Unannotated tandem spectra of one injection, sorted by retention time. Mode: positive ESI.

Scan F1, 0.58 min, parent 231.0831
Peak mz height
1 163.0292 35
2 163.0768 32
3 164.0522 58
4 175.0622 43
5 179.0042 20
6 180.9652 34
7 197.0136 85
8 202.0461 20
9 207.0170 23
10 213.0615 23
11 215.0188 72
12 218.9958 38
13 231.0824 100

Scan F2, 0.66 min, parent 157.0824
Peak mz height
1 97.0308 5
2 106.9927 6
3 112.1115 4
4 114.9706 4
5 115.9621 4
6 121.0304 4
7 125.0068 16
8 128.0252 6
9 128.9847 5
10 130.0640 4
11 131.0027 4
12 141.0881 3
13 147.0579 5
14 157.0835 100

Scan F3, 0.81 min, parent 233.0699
Peak mz height
1 98.9798 21
2 105.0320 100
3 122.9578 15
4 141.0547 15
5 144.9445 15
6 159.0207 16
7 189.0036 14
8 192.0228 14
9 198.9305 16
10 202.2257 20
11 209.0725 31
12 210.9415 20
13 215.0089 23
14 222.0536 21

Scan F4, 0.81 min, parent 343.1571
Peak mz height
1 105.0324 43
2 106.0397 4
3 149.0773 4
4 163.0090 5
5 163.0752 100
6 164.0796 20
7 195.0504 6
8 209.0178 5
9 209.0795 6
10 247.0843 5
11 270.0815 5
12 301.0016 4
13 323.2257 5
14 323.9968 4

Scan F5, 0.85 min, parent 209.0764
Peak mz height
1 84.9606 7
2 105.0328 11
3 117.9846 10
4 140.9603 9
5 142.0163 9
6 143.9913 8
7 149.0581 33
8 160.9919 6
9 184.9690 6
10 184.9985 7
11 191.1250 6
12 193.1208 7
13 197.9809 6
14 209.0795 100

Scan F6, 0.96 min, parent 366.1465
Peak mz height
1 97.0656 14
2 133.1571 13
3 143.0690 13
4 143.1089 12
5 180.0878 11
6 183.1005 100
7 207.0560 14
8 209.0036 13
9 243.0956 19
10 275.0542 12
11 299.8191 15
12 329.1768 14
13 350.2047 13
14 358.2552 16

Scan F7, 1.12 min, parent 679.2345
Peak mz height
1 105.0311 4
2 163.0770 4
3 167.0681 4
4 261.1187 4
5 289.0348 4
6 337.1053 75
7 338.1029 9
8 339.0932 6
9 352.9361 6
10 365.0923 6
11 365.1359 100
12 366.1394 22
13 482.4507 4
14 486.9613 4

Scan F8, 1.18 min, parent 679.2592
Peak mz height
1 128.9587 4
2 227.0385 4
3 337.1011 50
4 338.1082 5
5 343.4193 5
6 365.0495 4
7 365.1357 100
8 366.1379 29
9 366.2513 4
10 421.4789 4
11 543.0457 4
12 560.8063 4
13 578.0062 4
14 644.3607 4

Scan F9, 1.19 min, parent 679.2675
Peak mz height
1 134.0042 3
2 142.9507 3
3 176.9995 3
4 337.1042 44
5 338.0969 5
6 365.1377 100
7 366.1390 23
8 367.1093 4
9 367.1374 3
10 378.9430 4
11 435.1086 4
12 441.0979 4
13 457.4648 4
14 643.9618 3

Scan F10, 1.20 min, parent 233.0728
Peak mz height
1 77.0401 87
2 84.9589 43
3 95.0500 46
4 105.0331 100
5 126.9835 41
6 127.0887 74
7 131.9706 48
8 155.1081 52
9 163.0768 57
10 164.9865 48
11 171.9321 85
12 215.0223 54
13 216.0363 59
14 217.0406 61

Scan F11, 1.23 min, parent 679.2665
Peak mz height
1 336.8929 3
2 336.9465 5
3 337.1062 52
4 338.1115 12
5 339.1220 6
6 365.0378 4
7 365.1347 100
8 366.1434 23
9 367.1396 6
10 537.9548 4
11 540.9865 3
12 542.9477 3
13 559.0214 4
14 564.4402 3

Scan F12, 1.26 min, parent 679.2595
Peak mz height
1 150.0576 5
2 337.1040 51
3 338.1074 14
4 339.1099 5
5 364.9720 5
6 365.1371 100
7 366.1404 20
8 367.1352 8
9 370.9888 4
10 411.4086 4
11 439.6505 5
12 560.5582 4
13 575.9119 5
14 677.3275 4

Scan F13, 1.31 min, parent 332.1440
Peak mz height
1 105.0347 12
2 134.9777 2
3 149.0596 100
4 150.0618 10
5 152.0412 3
6 217.1036 2
7 231.8926 2
8 315.1362 3
9 325.0643 2

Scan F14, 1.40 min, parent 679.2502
Peak mz height
1 261.0210 2
2 271.0723 3
3 291.0891 3
4 337.0551 3
5 337.1041 60
6 338.1039 4
7 364.9154 2
8 365.1369 100
9 366.1390 14
10 367.1389 4
11 456.4680 2
12 476.3799 3
13 493.5176 3
14 500.0891 3

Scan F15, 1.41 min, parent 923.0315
Peak mz height
1 229.9196 10
2 247.9335 13
3 250.9110 11
4 319.9340 12
5 321.9288 31
6 431.9512 12
7 453.9461 13
8 523.9462 8
9 545.9606 8
10 565.9666 26
11 677.9816 56
12 789.8688 7
13 789.9907 100
14 790.9840 27

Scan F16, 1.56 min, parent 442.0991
Peak mz height
1 133.0526 54
2 165.0742 52
3 215.0303 54
4 233.1048 46
5 234.0746 46
6 239.1263 46
7 241.1038 84
8 242.1117 62
9 291.0895 100
10 293.0163 50
11 313.0819 80
12 361.0174 46
13 376.0796 59
14 424.0633 50

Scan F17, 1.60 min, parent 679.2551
Peak mz height
1 123.0461 2
2 312.0434 2
3 337.1050 52
4 337.2057 2
5 338.1057 12
6 339.1114 6
7 355.7736 2
8 365.0800 3
9 365.1374 100
10 366.0339 2
11 366.1405 22
12 367.1534 4
13 447.0068 2
14 536.0803 2

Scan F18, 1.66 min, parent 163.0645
Peak mz height
1 80.9476 20
2 84.9561 25
3 89.0414 21
4 105.0336 100
5 111.0790 16
6 117.0601 21
7 128.0809 24
8 130.0515 39
9 139.0546 20
10 140.0982 20
11 152.0426 22

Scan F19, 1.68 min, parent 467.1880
Peak mz height
1 189.8678 10
2 193.0963 10
3 229.0876 8
4 233.0786 8
5 261.0298 11
6 280.0812 11
7 321.0949 9
8 339.0500 12
9 376.0031 9
10 404.4633 10
11 409.1785 9
12 443.1789 13
13 453.8694 13
14 467.1917 100

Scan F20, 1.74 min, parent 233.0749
Peak mz height
1 105.0327 17
2 141.0568 4
3 155.0705 5
4 161.0172 4
5 163.0816 7
6 169.9334 6
7 179.9632 6
8 199.1289 5
9 203.0553 5
10 209.0712 15
11 215.0202 4
12 218.0687 6
13 227.0657 4
14 233.0787 100

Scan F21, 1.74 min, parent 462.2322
Peak mz height
1 95.0480 9
2 121.1036 10
3 138.1100 14
4 158.0759 12
5 174.9891 11
6 193.0736 9
7 201.1283 10
8 225.0771 12
9 234.2177 12
10 247.1322 10
11 265.1448 100
12 343.1219 10
13 400.0923 14
14 446.6782 10

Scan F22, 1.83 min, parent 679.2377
Peak mz height
1 109.0490 3
2 141.0582 3
3 155.0764 3
4 208.9535 3
5 326.9388 3
6 337.1041 53
7 338.1127 6
8 349.7741 3
9 365.0374 3
10 365.1361 100
11 366.1397 22
12 368.1400 3
13 493.8185 3
14 561.1514 3

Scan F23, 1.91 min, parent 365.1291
Peak mz height
1 84.0867 72
2 125.0525 70
3 154.0491 65
4 167.0711 53
5 185.0799 91
6 228.0169 63
7 247.9809 63
8 285.0851 100
9 306.0853 72
10 318.8662 72
11 325.0343 56
12 347.1655 74
13 349.1847 88
14 363.1578 53

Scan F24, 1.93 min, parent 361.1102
Peak mz height
1 105.0347 8
2 110.8758 9
3 149.0618 8
4 155.0665 7
5 163.0752 93
6 164.0812 17
7 181.0489 100
8 182.0516 8
9 199.0599 10
10 219.1246 14
11 252.9241 7
12 254.1590 7
13 325.0864 9
14 343.0926 13

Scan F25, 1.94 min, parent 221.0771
Peak mz height
1 93.0192 12
2 136.1081 7
3 142.0959 6
4 145.0182 7
5 145.0663 7
6 176.0356 7
7 179.1008 6
8 189.0629 9
9 195.0262 7
10 197.0523 7
11 218.0051 10
12 221.0776 100

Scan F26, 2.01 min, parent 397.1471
Peak mz height
1 149.0544 16
2 209.0775 61
3 226.0691 11
4 229.0470 9
5 233.0738 9
6 234.0795 10
7 245.0297 9
8 306.7043 9
9 337.1090 19
10 345.1375 11
11 361.0220 9
12 379.0485 9
13 395.1076 11
14 397.1462 100

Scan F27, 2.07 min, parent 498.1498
Peak mz height
1 133.0474 6
2 139.0380 7
3 153.0550 17
4 154.0618 8
5 170.0586 8
6 185.0817 100
7 186.0857 10
8 194.0563 9
9 197.0808 7
10 227.0905 12
11 281.1001 9
12 317.1274 9
13 318.1238 10
14 498.1499 51

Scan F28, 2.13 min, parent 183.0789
Peak mz height
1 97.9703 13
2 113.9631 11
3 126.1323 13
4 127.9869 16
5 133.9704 9
6 139.0504 13
7 141.9559 11
8 148.0657 13
9 159.9649 13
10 161.0636 15
11 165.0491 10
12 168.0480 11
13 181.0509 11
14 183.0788 100

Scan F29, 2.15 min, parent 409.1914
Peak mz height
1 105.0368 21
2 139.8839 23
3 147.0432 21
4 167.0780 23
5 183.0390 23
6 206.0579 18
7 263.0759 21
8 268.1130 21
9 314.0490 19
10 318.1577 21
11 320.1713 27
12 388.1127 22
13 391.1925 100
14 392.2031 25

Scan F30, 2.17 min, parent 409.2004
Peak mz height
1 105.0353 5
2 190.1311 3
3 234.0809 3
4 258.9415 3
5 279.0869 3
6 283.0579 4
7 303.0718 3
8 318.0022 3
9 318.1328 3
10 368.1906 3
11 391.1943 18
12 392.1934 7
13 407.1971 3
14 409.2017 100

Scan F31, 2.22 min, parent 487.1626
Peak mz height
1 139.0404 3
2 209.0775 46
3 210.0823 3
4 267.1080 2
5 290.0310 3
6 295.7926 3
7 301.0727 100
8 302.0754 12
9 303.0309 3
10 303.0744 4
11 324.0796 2
12 327.1207 2
13 394.0854 3
14 470.1727 3

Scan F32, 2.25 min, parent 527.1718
Peak mz height
1 142.9516 5
2 153.0509 5
3 181.0838 7
4 185.0574 5
5 220.0693 8
6 281.1323 6
7 283.1492 7
8 337.1003 6
9 338.1093 7
10 433.1296 5
11 439.0867 5
12 465.1768 11
13 467.1482 16
14 527.1743 100

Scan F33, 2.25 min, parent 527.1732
Peak mz height
1 174.0958 5
2 220.0759 7
3 249.0526 6
4 250.0789 6
5 255.1202 6
6 283.1053 12
7 283.1667 5
8 284.1185 7
9 329.0758 5
10 330.0789 5
11 337.1065 7
12 418.4019 6
13 465.1841 5
14 527.1717 100

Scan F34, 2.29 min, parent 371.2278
Peak mz height
1 89.0593 71
2 90.0608 5
3 131.0714 5
4 133.0851 75
5 177.1114 38
6 178.1161 4
7 195.1228 5
8 221.1414 15
9 235.1025 4
10 266.0697 4
11 283.1697 8
12 300.7760 5
13 327.2065 8
14 371.2312 100

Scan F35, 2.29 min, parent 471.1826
Peak mz height
1 181.0501 11
2 185.0414 7
3 225.0755 6
4 232.0791 5
5 233.0787 6
6 234.0670 6
7 234.0848 9
8 235.0743 6
9 253.0846 5
10 259.0813 9
11 283.1498 8
12 469.1731 6
13 469.2188 6
14 471.1836 100

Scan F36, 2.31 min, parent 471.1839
Peak mz height
1 161.1008 6
2 225.0532 7
3 252.0877 8
4 255.0370 9
5 265.1051 9
6 283.1504 7
7 329.0722 6
8 357.0854 7
9 376.1163 9
10 382.1415 8
11 393.4730 8
12 408.0057 9
13 441.1622 11
14 471.1881 100

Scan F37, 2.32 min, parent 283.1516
Peak mz height
1 105.0319 5
2 145.0544 4
3 161.0993 5
4 183.1012 6
5 195.1374 6
6 226.0574 4
7 247.0842 4
8 258.9251 6
9 265.1431 14
10 268.0764 10
11 269.0775 6
12 281.1161 7
13 281.1411 8
14 283.1512 100

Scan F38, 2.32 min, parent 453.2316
Peak mz height
1 149.0598 11
2 150.0581 5
3 167.0714 8
4 168.0703 8
5 233.0755 11
6 265.1497 5
7 374.0063 7
8 387.0751 6
9 407.1799 6
10 421.2069 6
11 435.2274 25
12 437.2335 12
13 451.2118 8
14 453.2293 100

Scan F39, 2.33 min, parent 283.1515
Peak mz height
1 95.0471 3
2 148.1194 3
3 149.0597 5
4 151.0383 5
5 185.0777 4
6 215.0202 5
7 219.1443 3
8 247.1350 7
9 261.0684 3
10 265.1422 12
11 268.0850 5
12 277.0941 3
13 281.1335 11
14 283.1527 100

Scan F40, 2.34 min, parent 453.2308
Peak mz height
1 136.0612 11
2 140.0688 9
3 172.0954 10
4 196.0507 9
5 251.0979 13
6 271.0987 11
7 281.1402 12
8 297.0876 9
9 334.1104 9
10 371.1310 16
11 435.2248 42
12 436.2454 11
13 451.2130 37
14 453.2302 100

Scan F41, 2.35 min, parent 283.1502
Peak mz height
1 106.0353 4
2 159.1157 3
3 215.0283 4
4 215.0639 3
5 219.1484 4
6 232.9730 4
7 236.1159 4
8 247.1318 5
9 265.1374 8
10 266.1251 5
11 267.1263 5
12 281.1335 9
13 281.2085 5
14 283.1516 100

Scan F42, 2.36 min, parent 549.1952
Peak mz height
1 133.9665 4
2 233.0744 9
3 321.1318 5
4 323.1450 5
5 332.0787 3
6 337.1056 72
7 338.1085 23
8 343.1001 5
9 352.1138 4
10 365.1366 14
11 387.1435 12
12 465.1545 5
13 529.1604 4
14 549.1943 100

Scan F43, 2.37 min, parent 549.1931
Peak mz height
1 85.0263 3
2 163.0737 4
3 233.0793 20
4 235.1410 3
5 307.1172 4
6 321.8794 3
7 337.1031 100
8 338.1078 18
9 339.1184 7
10 387.1433 5
11 455.1356 5
12 501.5378 3
13 547.2518 4
14 549.1937 79

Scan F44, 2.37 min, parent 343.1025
Peak mz height
1 81.0353 4
2 85.0335 5
3 105.0325 32
4 109.0292 7
5 129.0651 5
6 163.0751 100
7 164.0769 5
8 181.0503 29
9 182.0462 5
10 199.0577 5
11 228.2713 5
12 229.1492 6
13 325.0308 4
14 341.1366 7

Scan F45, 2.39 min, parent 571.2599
Peak mz height
1 121.1031 12
2 135.1182 9
3 163.1128 27
4 171.1023 6
5 181.1189 25
6 191.1076 14
7 209.1179 36
8 227.1267 50
9 245.1376 34
10 263.1481 100
11 264.1520 22
12 337.1044 9
13 338.1092 11
14 365.1364 7

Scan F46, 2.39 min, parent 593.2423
Peak mz height
1 139.0368 8
2 279.1467 8
3 280.9145 6
4 281.1345 11
5 283.1502 44
6 285.1316 16
7 337.1058 31
8 365.1161 7
9 365.1431 12
10 437.1131 7
11 463.0844 6
12 468.9115 6
13 564.9088 6
14 593.2397 100

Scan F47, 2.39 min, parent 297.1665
Peak mz height
1 79.0555 9
2 81.0580 10
3 123.0412 7
4 177.0951 7
5 196.0412 11
6 220.0270 7
7 233.0689 7
8 239.1262 8
9 245.1975 8
10 255.1498 10
11 261.1583 9
12 286.1106 7
13 287.1036 12
14 297.1681 100

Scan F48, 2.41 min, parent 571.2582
Peak mz height
1 147.0627 11
2 153.0899 10
3 163.1136 19
4 167.1077 19
5 181.1194 15
6 209.1162 27
7 227.1280 29
8 245.1376 50
9 261.1082 11
10 263.1489 100
11 264.1529 19
12 283.1562 18
13 337.1056 22
14 433.0743 9

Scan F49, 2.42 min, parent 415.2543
Peak mz height
1 87.0422 6
2 89.0597 64
3 131.0720 8
4 133.0849 85
5 134.0883 10
6 177.1122 52
7 202.1021 6
8 221.1365 14
9 265.1676 14
10 309.1868 5
11 327.2005 8
12 371.2274 6
13 413.1942 7
14 415.2563 100

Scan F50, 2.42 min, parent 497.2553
Peak mz height
1 137.0563 38
2 181.0477 26
3 197.0108 12
4 271.0952 36
5 272.1025 15
6 273.1115 12
7 291.1167 11
8 337.1099 16
9 351.1436 10
10 453.1987 30
11 454.1999 10
12 469.1909 10
13 479.2398 17
14 497.2560 100

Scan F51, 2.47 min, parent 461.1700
Peak mz height
1 103.0389 12
2 145.0468 14
3 187.1254 14
4 200.1064 14
5 213.0439 32
6 231.0559 63
7 247.0850 19
8 249.0606 36
9 250.0723 15
10 271.0799 13
11 287.0811 73
12 305.0924 100
13 376.1271 15
14 461.1688 92

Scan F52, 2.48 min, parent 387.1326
Peak mz height
1 127.0754 4
2 153.0218 4
3 161.0979 4
4 175.0282 11
5 195.0347 13
6 209.1563 5
7 213.0422 34
8 214.0510 5
9 231.0274 5
10 231.0545 100
11 249.0632 84
12 267.0761 8
13 385.2202 5
14 387.1349 89

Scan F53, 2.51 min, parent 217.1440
Peak mz height
1 83.0844 21
2 97.1045 8
3 105.0309 24
4 123.0785 16
5 141.0926 8
6 146.0825 9
7 151.1151 12
8 163.0391 12
9 174.9689 8
10 193.0434 12
11 201.1119 14
12 205.0942 18
13 207.0812 13
14 217.1450 100

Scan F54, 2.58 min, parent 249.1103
Peak mz height
1 99.0806 9
2 126.0925 8
3 131.0830 14
4 141.0672 13
5 144.0529 11
6 145.0606 7
7 154.0697 10
8 172.0530 17
9 185.1131 10
10 188.0569 9
11 199.0822 15
12 219.0147 10
13 238.0700 9
14 249.1116 100

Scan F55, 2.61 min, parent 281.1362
Peak mz height
1 135.0787 4
2 149.0600 7
3 155.0766 4
4 157.9319 4
5 160.0967 4
6 165.0874 5
7 200.0649 4
8 203.8920 4
9 205.0974 4
10 218.0808 4
11 229.1202 4
12 240.0634 4
13 265.0817 5
14 281.1356 100

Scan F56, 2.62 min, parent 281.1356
Peak mz height
1 99.0465 3
2 121.0652 4
3 125.0991 3
4 151.1118 2
5 158.0197 3
6 209.0795 3
7 209.1181 3
8 235.0949 5
9 245.1545 3
10 257.0710 3
11 258.9108 4
12 265.1542 3
13 274.1286 3
14 281.1345 100

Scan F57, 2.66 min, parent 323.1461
Peak mz height
1 126.0894 29
2 165.0526 9
3 172.8986 5
4 182.0820 8
5 184.0712 7
6 189.1313 5
7 195.0332 5
8 251.0700 5
9 258.0973 7
10 288.1762 5
11 305.1420 8
12 307.1468 9
13 321.1310 17
14 323.1476 100

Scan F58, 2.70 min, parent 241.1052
Peak mz height
1 98.1032 8
2 106.0367 7
3 109.0649 7
4 143.0746 8
5 143.1071 17
6 152.9488 7
7 163.0785 11
8 165.0909 10
9 166.0897 9
10 180.1105 7
11 196.0130 7
12 197.1194 13
13 226.9454 10
14 241.1065 100

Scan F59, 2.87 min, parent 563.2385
Peak mz height
1 209.0448 13
2 227.0583 37
3 245.0695 34
4 247.0955 14
5 249.0723 9
6 263.0775 18
7 267.1578 16
8 285.1329 18
9 301.0911 43
10 303.1335 7
11 319.1062 100
12 320.1103 14
13 337.1028 35
14 563.2337 63

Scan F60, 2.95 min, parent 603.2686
Peak mz height
1 209.0479 4
2 227.0592 16
3 245.0696 34
4 246.0722 4
5 263.0800 40
6 264.0836 5
7 281.0936 3
8 415.1640 100
9 416.1675 22
10 417.1688 4
11 433.1750 5

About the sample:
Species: Homo sapiens
MS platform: maXis
Material: feces
Data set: Danone fermentation study
Accession: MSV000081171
